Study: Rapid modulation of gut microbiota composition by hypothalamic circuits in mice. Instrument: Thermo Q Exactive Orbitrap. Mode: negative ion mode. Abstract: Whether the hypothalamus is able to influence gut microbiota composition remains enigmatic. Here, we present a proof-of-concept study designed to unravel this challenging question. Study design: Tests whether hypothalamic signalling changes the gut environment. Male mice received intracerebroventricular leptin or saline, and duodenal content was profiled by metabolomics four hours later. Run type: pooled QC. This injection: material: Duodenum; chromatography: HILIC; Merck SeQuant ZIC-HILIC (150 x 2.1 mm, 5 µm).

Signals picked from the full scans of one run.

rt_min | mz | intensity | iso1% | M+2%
2.49 | 451.1984 | 1.7e5 | - | -
2.49 | 204.0884 | 7.9e4 | - | -
2.49 | 89.0027 | 7.0e4 | - | -
2.55 | 178.9782 | 6.9e5 | - | -
2.55 | 379.1391 | 6.2e5 | - | -
2.55 | 271.0046 | 5.9e5 | - | -
2.55 | 179.0030 | 3.8e5 | - | -
2.55 | 169.0516 | 3.1e5 | - | -
2.55 | 840.4471 | 2.2e5 | - | -
2.55 | 413.2185 | 2.2e5 | - | -
2.55 | 254.0152 | 2.1e5 | - | -
2.55 | 80.9654 | 1.9e5 | - | -
2.55 | 249.0613 | 1.9e5 | - | -
2.55 | 293.0511 | 1.4e5 | - | -
2.55 | 112.9919 | 1.0e5 | - | -
2.55 | 138.9719 | 6.8e4 | - | -
2.55 | 362.9734 | 5.0e4 | - | -
2.55 | 122.0260 | 4.8e4 | - | -
2.60 | 197.0230 | 8.9e5 | - | -
2.60 | 144.9246 | 8.6e5 | - | -
2.60 | 190.0189 | 7.6e5 | - | -
2.60 | 82.9723 | 7.5e5 | - | -
2.60 | 538.3198 | 7.5e5 | 32 | -
2.60 | 431.2290 | 6.6e5 | 21 | -
2.60 | 105.0205 | 6.5e5 | - | -
2.60 | 130.9312 | 6.1e5 | - | -
2.60 | 401.2044 | 5.1e5 | - | -
2.60 | 545.2777 | 4.9e5 | - | -
2.60 | 226.9969 | 4.4e5 | - | -
2.60 | 83.0255 | 4.2e5 | - | -
2.60 | 207.0516 | 4.0e5 | - | -
2.60 | 723.4984 | 3.9e5 | - | -
2.60 | 251.0597 | 3.8e5 | - | -
2.60 | 492.2419 | 3.5e5 | 34 | -
2.60 | 100.9346 | 3.5e5 | - | -
2.60 | 513.2523 | 3.5e5 | - | -
2.60 | 142.0521 | 3.5e5 | - | -
2.60 | 116.9299 | 3.4e5 | - | -
2.60 | 245.9842 | 3.4e5 | - | -
2.60 | 155.8753 | 3.3e5 | - | -
2.60 | 202.0729 | 3.2e5 | - | -
2.60 | 427.1976 | 3.2e5 | 30 | -
2.60 | 103.0048 | 3.1e5 | - | -
2.60 | 348.1488 | 3.0e5 | - | -
2.60 | 142.9998 | 2.9e5 | - | -
2.60 | 751.5313 | 2.9e5 | - | -
2.60 | 408.1335 | 2.9e5 | - | -
2.60 | 368.1177 | 2.9e5 | - | -
2.60 | 84.0096 | 2.9e5 | - | -
2.60 | 306.1381 | 2.8e5 | - | -
2.60 | 221.0307 | 2.7e5 | - | -
2.60 | 386.1644 | 2.3e5 | - | -
2.60 | 82.9465 | 2.3e5 | - | -
2.60 | 474.1800 | 2.3e5 | - | -
2.60 | 165.0237 | 2.2e5 | - | -
2.60 | 181.0187 | 2.0e5 | - | -
2.60 | 767.4930 | 2.0e5 | - | -
2.60 | 139.0049 | 1.9e5 | - | -
2.60 | 133.0154 | 1.9e5 | - | -
2.60 | 464.1996 | 1.9e5 | - | -
2.60 | 265.1478 | 1.8e5 | - | -
2.60 | 157.8732 | 1.8e5 | - | -
2.60 | 91.9909 | 1.7e5 | - | -
2.60 | 79.9567 | 1.7e5 | - | -
2.60 | 255.0180 | 1.6e5 | - | -
2.60 | 369.2145 | 1.6e5 | - | -
2.60 | 84.9436 | 1.6e5 | - | -
2.60 | 552.2994 | 1.6e5 | - | -
2.60 | 72.9932 | 1.6e5 | - | -
2.60 | 304.1225 | 1.5e5 | - | -
2.60 | 441.2139 | 1.4e5 | - | -
2.60 | 579.3907 | 1.4e5 | - | -
2.60 | 325.1843 | 1.3e5 | - | -
2.60 | 175.0033 | 1.3e5 | - | -
2.60 | 177.0237 | 1.3e5 | - | -
2.60 | 311.1686 | 1.3e5 | - | -
2.60 | 661.3598 | 1.3e5 | - | -
2.60 | 118.9053 | 1.2e5 | - | -
2.60 | 391.2705 | 1.2e5 | - | -
2.60 | 124.0715 | 1.2e5 | - | -
2.60 | 247.1186 | 1.2e5 | - | -
2.60 | 102.0207 | 1.1e5 | - | -
2.60 | 284.0269 | 1.1e5 | - | -
2.60 | 174.0240 | 1.1e5 | - | -
2.60 | 530.2857 | 1.1e5 | - | -
2.60 | 63.9925 | 1.1e5 | - | -
2.60 | 126.0209 | 1.0e5 | - | -
2.60 | 145.9248 | 9.3e4 | - | -
2.60 | 332.1177 | 9.2e4 | - | -
2.60 | 409.0602 | 8.8e4 | - | -
2.60 | 410.1667 | 8.6e4 | - | -
2.60 | 268.9973 | 8.4e4 | - | -
2.60 | 125.0005 | 8.4e4 | - | -
2.60 | 203.0568 | 8.3e4 | - | -
2.60 | 140.9820 | 7.8e4 | - | -
2.60 | 259.0224 | 7.6e4 | - | -
2.60 | 88.9886 | 7.5e4 | - | -
2.60 | 187.9425 | 6.6e4 | - | -
2.60 | 162.0320 | 5.4e4 | - | -
2.66 | 246.9919 | 6.7e5 | - | -
2.66 | 250.0681 | 5.7e5 | - | -
2.66 | 223.0498 | 5.3e5 | - | -
2.66 | 84.9912 | 4.4e5 | - | -
2.66 | 193.0512 | 4.3e5 | - | -
2.66 | 352.1224 | 4.2e5 | - | -
2.66 | 206.9974 | 4.1e5 | - | -
2.66 | 390.1592 | 3.9e5 | - | -
2.66 | 647.3446 | 3.0e5 | - | -
2.66 | 163.0412 | 1.8e5 | - | -
2.66 | 496.2356 | 1.7e5 | - | -
2.66 | 116.9084 | 1.2e5 | - | -
2.66 | 137.0369 | 1.2e5 | - | -
2.66 | 112.9823 | 1.1e5 | - | -
2.66 | 114.0210 | 1.0e5 | - | -
2.66 | 316.1517 | 9.1e4 | - | -
2.66 | 609.3664 | 8.4e4 | - | -
2.66 | 140.0114 | 8.3e4 | - | -
2.71 | 182.9828 | 4.1e5 | - | -
2.71 | 228.9851 | 2.0e5 | - | -
2.71 | 228.9826 | 1.9e5 | - | -
2.71 | 90.9817 | 1.5e5 | - | -
2.71 | 113.0005 | 1.2e5 | - | -
2.71 | 178.0270 | 3.9e4 | - | -
2.77 | 419.2289 | 3.0e5 | 30 | -
2.77 | 293.0779 | 2.1e5 | - | -
2.77 | 414.1994 | 2.1e5 | - | -
2.77 | 174.0418 | 1.4e5 | - | -
2.77 | 188.0573 | 1.4e5 | - | -
2.77 | 431.1929 | 1.2e5 | - | -
2.77 | 471.2418 | 1.0e5 | - | -
2.77 | 91.0104 | 8.7e4 | - | -
2.77 | 242.0283 | 7.9e4 | - | -
2.82 | 261.0072 | 8.4e5 | 10 | -
2.82 | 134.0504 | 7.9e5 | - | -
2.82 | 190.0729 | 6.8e5 | - | -
2.82 | 182.9977 | 2.8e5 | - | -
2.82 | 136.8644 | 2.5e5 | - | -
2.82 | 164.0132 | 2.5e5 | - | -
2.82 | 308.0987 | 2.4e5 | 27 | -
2.82 | 138.0573 | 2.2e5 | - | -
2.82 | 507.2231 | 2.0e5 | - | -
2.82 | 191.0319 | 1.9e5 | - | -
2.82 | 244.0287 | 1.7e5 | - | -
2.82 | 699.4991 | 1.7e5 | 56 | -
2.82 | 287.0074 | 1.2e5 | - | -
2.82 | 227.9611 | 1.1e5 | - | -
2.82 | 112.9910 | 1.0e5 | - | -
2.82 | 187.0258 | 8.9e4 | - | -
2.82 | 166.0102 | 8.8e4 | - | -
2.82 | 314.1721 | 6.6e4 | - | -
2.82 | 386.1923 | 6.3e4 | - | -
2.82 | 322.1329 | 5.9e4 | - | -
2.82 | 136.0165 | 3.7e4 | - | -
2.82 | 90.9937 | 3.7e4 | - | -
2.82 | 162.8402 | 3.1e4 | - | -
2.87 | 132.8691 | 8.5e5 | - | -
2.87 | 328.1878 | 7.1e5 | 24 | -
2.87 | 215.1041 | 6.2e5 | - | -
2.87 | 443.1919 | 3.0e5 | 19 | -
2.87 | 320.1174 | 2.7e5 | - | -
2.87 | 210.0568 | 2.5e5 | - | -
2.87 | 289.0861 | 2.4e5 | - | -
2.87 | 259.9687 | 2.1e5 | - | -
2.87 | 276.0546 | 2.0e5 | - | -
2.87 | 318.1019 | 1.4e5 | - | -
2.87 | 429.1771 | 1.3e5 | - | -
2.87 | 250.0753 | 1.3e5 | - | -
2.87 | 335.0236 | 8.8e4 | - | -
2.87 | 487.2366 | 6.5e4 | - | -
2.87 | 106.0058 | 4.6e4 | - | -
2.87 | 160.8431 | 4.6e4 | - | -
2.87 | 163.0161 | 3.8e4 | - | -
2.87 | 136.9717 | 3.6e4 | - | -
2.87 | 99.9267 | 3.2e4 | - | -
2.93 | 278.1065 | 4.5e5 | - | -
2.93 | 336.1487 | 2.8e5 | - | -
2.93 | 509.2753 | 2.2e5 | - | -
2.93 | 401.1819 | 1.6e5 | - | -
2.93 | 348.0469 | 1.1e5 | - | -
2.93 | 146.0471 | 1.1e5 | - | -
2.93 | 427.1068 | 6.6e4 | - | -
2.93 | 151.9999 | 4.3e4 | - | -
2.93 | 151.0162 | 2.9e4 | - | -
2.98 | 294.0942 | 1.9e5 | - | -
2.98 | 267.0751 | 1.2e5 | - | -
2.98 | 405.2129 | 1.1e5 | - | -
2.98 | 755.5260 | 5.7e4 | - | -
3.04 | 244.0196 | 7.9e5 | - | -
3.04 | 162.0572 | 6.6e5 | - | -
3.04 | 719.3228 | 3.8e5 | - | -
3.04 | 343.0819 | 3.7e5 | - | -
3.04 | 193.0361 | 3.3e5 | - | -
3.04 | 320.0389 | 3.2e5 | - | -
3.04 | 165.0236 | 2.8e5 | - | -
3.04 | 197.9906 | 2.0e5 | - | -
3.04 | 133.9930 | 1.9e5 | - | -
3.04 | 441.1761 | 1.1e5 | - | -
3.04 | 147.0309 | 1.1e5 | - | -
3.04 | 479.1923 | 6.8e4 | - | -
3.04 | 184.9852 | 4.9e4 | - | -
3.04 | 91.0141 | 4.2e4 | - | -
3.09 | 132.9930 | 7.6e5 | - | -
3.09 | 86.0002 | 6.7e5 | - | -
3.09 | 359.0112 | 4.4e5 | - | -
3.09 | 112.9729 | 4.3e5 | - | -
3.09 | 390.1229 | 8.0e4 | - | -
3.09 | 219.9924 | 5.7e4 | - | -
3.14 | 394.2964 | 6.2e5 | - | -
3.14 | 318.7373 | 4.8e5 | - | -
3.14 | 226.8308 | 1.9e5 | - | -
3.14 | 318.9321 | 1.3e5 | - | -
3.14 | 234.8327 | 5.3e4 | - | -
3.14 | 91.0172 | 4.6e4 | - | -
3.20 | 433.2075 | 8.1e4 | - | -
3.20 | 111.9764 | 6.4e4 | - | -
3.25 | 224.8039 | 7.8e5 | - | -
3.25 | 226.8017 | 5.0e5 | - | -
3.25 | 91.9915 | 1.6e5 | - | -
3.25 | 512.5771 | 1.4e5 | - | -
3.25 | 228.7990 | 1.1e5 | - | -
3.25 | 166.0269 | 3.7e4 | - | -
3.30 | 261.0072 | 5.8e5 | - | -
3.30 | 128.3212 | 3.0e5 | - | -
3.30 | 79.9567 | 1.5e5 | - | -
3.30 | 79.9536 | 1.5e5 | - | -
3.30 | 555.3012 | 1.4e5 | - | -
3.30 | 294.1017 | 1.4e5 | - | -
3.30 | 166.0156 | 9.0e4 | - | -
3.30 | 167.0359 | 8.6e4 | - | -
3.30 | 271.9025 | 7.0e4 | - | -
3.30 | 225.0610 | 5.5e4 | - | -
3.30 | 90.9869 | 3.9e4 | - | -
3.36 | 134.8959 | 8.4e5 | - | -
3.36 | 512.3004 | 7.6e5 | - | -
3.36 | 494.2580 | 7.4e5 | 27 | -
3.36 | 296.9814 | 7.2e5 | - | -
3.36 | 194.0465 | 7.0e5 | - | -
3.36 | 528.2628 | 6.5e5 | - | -
3.36 | 527.2668 | 6.3e5 | - | -
3.36 | 245.9842 | 6.3e5 | - | -
3.36 | 216.9816 | 6.0e5 | - | -
3.36 | 531.2985 | 5.9e5 | - | -
3.36 | 378.1593 | 4.5e5 | - | -
3.36 | 364.1800 | 4.0e5 | - | -
3.36 | 124.5755 | 3.2e5 | - | -
3.36 | 136.8928 | 2.6e5 | - | -
3.36 | 554.3154 | 2.6e5 | - | -
3.36 | 334.1333 | 2.4e5 | - | -
3.36 | 155.8753 | 2.2e5 | - | -
3.36 | 193.0182 | 2.0e5 | - | -
3.36 | 221.0128 | 1.9e5 | - | -
3.36 | 80.9654 | 1.8e5 | - | -
3.36 | 318.1019 | 1.7e5 | - | -
3.36 | 308.1174 | 1.7e5 | - | -
3.36 | 508.3284 | 1.5e5 | - | -
3.36 | 242.0132 | 1.5e5 | - | -
3.36 | 556.3328 | 1.5e5 | - | -
3.36 | 218.9656 | 1.4e5 | - | -
3.36 | 79.9554 | 1.4e5 | - | -
3.36 | 404.1754 | 1.1e5 | - | -
3.36 | 107.9950 | 1.1e5 | - | -
3.36 | 390.1598 | 1.1e5 | - | -
3.36 | 362.1645 | 1.1e5 | - | -
3.36 | 360.1492 | 1.0e5 | - | -
3.36 | 122.9771 | 1.0e5 | - | -
3.36 | 157.8731 | 1.0e5 | - | -
3.36 | 88.9886 | 1.0e5 | - | -
3.36 | 124.8263 | 9.7e4 | - | -
3.36 | 265.1476 | 8.9e4 | - | -
3.36 | 138.9718 | 8.5e4 | - | -
3.36 | 612.1950 | 7.2e4 | - | -
3.36 | 311.1686 | 6.3e4 | - | -
3.36 | 206.0504 | 5.4e4 | - | -
3.41 | 375.1662 | 7.8e5 | 19 | -
3.41 | 247.0030 | 7.6e5 | - | -
3.41 | 214.0185 | 5.0e5 | - | -
3.41 | 339.0545 | 3.1e5 | - | -
3.41 | 243.9681 | 2.5e5 | - | -
3.41 | 159.0309 | 2.2e5 | - | -
3.41 | 218.9973 | 2.2e5 | - | -
3.41 | 238.0213 | 2.0e5 | - | -
3.41 | 167.0393 | 1.6e5 | - | -
3.41 | 406.1545 | 1.5e5 | - | -
3.41 | 158.9921 | 1.5e5 | - | -
3.41 | 225.0444 | 1.3e5 | - | -
3.41 | 445.2094 | 1.1e5 | - | -
3.41 | 100.0049 | 8.7e4 | - | -
3.41 | 140.9817 | 7.6e4 | - | -
3.41 | 349.0026 | 7.5e4 | - | -
3.41 | 229.0867 | 4.1e4 | - | -
3.46 | 119.0362 | 8.3e5 | 5 | -
3.46 | 226.9968 | 3.3e5 | - | -
3.46 | 251.0521 | 3.2e5 | - | -
3.46 | 231.9319 | 2.6e5 | - | -
3.46 | 695.4679 | 2.4e5 | 43 | -
3.46 | 196.0079 | 2.2e5 | - | -
3.46 | 218.0131 | 1.7e5 | - | -
3.46 | 138.0209 | 8.5e4 | - | -
3.46 | 224.0336 | 6.1e4 | - | -
3.46 | 151.0160 | 4.4e4 | - | -
3.46 | 122.0262 | 4.1e4 | - | -
3.52 | 239.0774 | 8.5e5 | - | -
3.52 | 467.1922 | 8.1e5 | 24 | -
3.52 | 263.0381 | 6.0e5 | - | -
3.52 | 131.0361 | 5.6e5 | - | -
3.52 | 164.9873 | 5.3e5 | - | -
3.52 | 144.0677 | 3.1e5 | - | -
3.52 | 71.0139 | 2.6e5 | - | -
3.52 | 116.0366 | 1.8e5 | - | -
3.52 | 170.0469 | 1.7e5 | - | -
3.52 | 723.4977 | 1.7e5 | 36 | -
3.52 | 278.9856 | 1.4e5 | - | -
3.52 | 645.3437 | 1.4e5 | - | -
3.52 | 310.0967 | 9.7e4 | - | -
3.52 | 648.3442 | 8.1e4 | - | -
3.52 | 189.0542 | 8.1e4 | - | -
3.52 | 74.0249 | 6.5e4 | - | -
3.52 | 233.0127 | 6.0e4 | - | -
3.52 | 140.0365 | 5.5e4 | - | -
3.52 | 399.1656 | 5.1e4 | - | -
3.52 | 205.0358 | 5.0e4 | - | -
3.52 | 497.2032 | 5.0e4 | - | -
3.52 | 212.9798 | 4.7e4 | - | -
3.52 | 159.0674 | 4.5e4 | - | -
3.52 | 173.0474 | 3.7e4 | - | -
3.52 | 220.9627 | 3.5e4 | - | -
3.58 | 308.1536 | 5.5e5 | - | -
3.58 | 113.0257 | 2.2e5 | - | -
3.58 | 101.0254 | 7.4e4 | - | -
3.58 | 336.1126 | 6.2e4 | - | -
3.58 | 85.0299 | 5.8e4 | - | -
3.58 | 393.1954 | 5.5e4 | - | -
3.58 | 218.1037 | 4.3e4 | - | -
3.63 | 91.0014 | 5.9e5 | - | -
3.63 | 136.8643 | 3.3e5 | - | -
3.63 | 850.3693 | 2.1e5 | 46 | -
3.63 | 296.0810 | 1.7e5 | - | -
3.63 | 247.0630 | 1.2e5 | - | -
3.63 | 697.4837 | 1.1e5 | 56 | -
3.63 | 210.0263 | 1.0e5 | - | -
3.63 | 89.0280 | 9.6e4 | - | -
3.63 | 203.9977 | 6.8e4 | - | -
3.63 | 222.0270 | 4.3e4 | - | -
3.63 | 164.0479 | 3.6e4 | - | -
3.63 | 237.0257 | 3.5e4 | - | -
3.63 | 325.1842 | 3.2e4 | - | -
3.69 | 131.0474 | 8.6e5 | - | -
3.69 | 134.8663 | 6.4e5 | - | -
3.69 | 414.0648 | 2.9e5 | - | -
3.69 | 88.0411 | 1.8e5 | - | -
3.69 | 148.0251 | 1.7e5 | - | -
3.69 | 330.0240 | 1.7e5 | - | -
3.69 | 130.0522 | 1.3e5 | - | -
3.69 | 63.9925 | 1.3e5 | - | -
3.69 | 268.0305 | 1.0e5 | - | -
3.69 | 485.1656 | 9.9e4 | - | -
3.69 | 127.9405 | 5.6e4 | - | -
3.69 | 329.1468 | 5.5e4 | - | -
3.69 | 161.8858 | 5.2e4 | - | -
3.69 | 166.0519 | 5.1e4 | - | -
3.69 | 228.8996 | 3.2e4 | - | -
3.69 | 94.9726 | 3.1e4 | - | -
3.74 | 232.0651 | 7.1e5 | - | -
3.74 | 254.0153 | 4.7e5 | - | -
3.74 | 265.0674 | 4.3e5 | - | -
3.74 | 150.0363 | 3.2e5 | - | -
3.74 | 280.0784 | 2.7e5 | - | -
3.74 | 169.0516 | 2.1e5 | - | -
3.74 | 398.1303 | 1.5e5 | - | -
3.74 | 217.0834 | 1.4e5 | - | -
3.74 | 302.1357 | 1.2e5 | - | -
3.74 | 161.9147 | 1.1e5 | - | -
3.74 | 159.8879 | 8.4e4 | - | -
3.74 | 192.0345 | 8.2e4 | - | -
3.74 | 286.0414 | 6.9e4 | - | -
3.74 | 62.9853 | 6.4e4 | - | -
3.74 | 236.0052 | 5.6e4 | - | -
3.74 | 137.0368 | 5.5e4 | - | -
3.74 | 138.8614 | 4.9e4 | - | -
3.74 | 90.9936 | 4.6e4 | - | -
3.74 | 187.8617 | 4.3e4 | - | -
3.74 | 156.0063 | 4.3e4 | - | -
3.74 | 167.0030 | 4.2e4 | - | -
3.74 | 177.0415 | 4.1e4 | - | -
3.74 | 717.4730 | 3.8e4 | - | -
3.74 | 171.9481 | 3.6e4 | - | -
3.80 | 671.4656 | 3.6e5 | 40 | 14
3.80 | 378.1593 | 3.3e5 | - | -
3.80 | 304.0971 | 3.0e5 | - | -
3.80 | 367.0932 | 2.8e5 | - | -
3.80 | 699.4988 | 2.6e5 | 47 | -
3.80 | 333.0285 | 1.5e5 | - | -
3.80 | 444.2095 | 1.2e5 | - | -
3.80 | 176.0033 | 9.7e4 | - | -
3.80 | 335.1351 | 9.1e4 | - | -
3.80 | 403.1611 | 9.0e4 | - | -
3.80 | 734.4624 | 7.6e4 | - | -
3.80 | 492.2265 | 7.5e4 | - | -
3.80 | 181.9960 | 7.2e4 | - | -
3.80 | 803.3946 | 6.5e4 | - | -
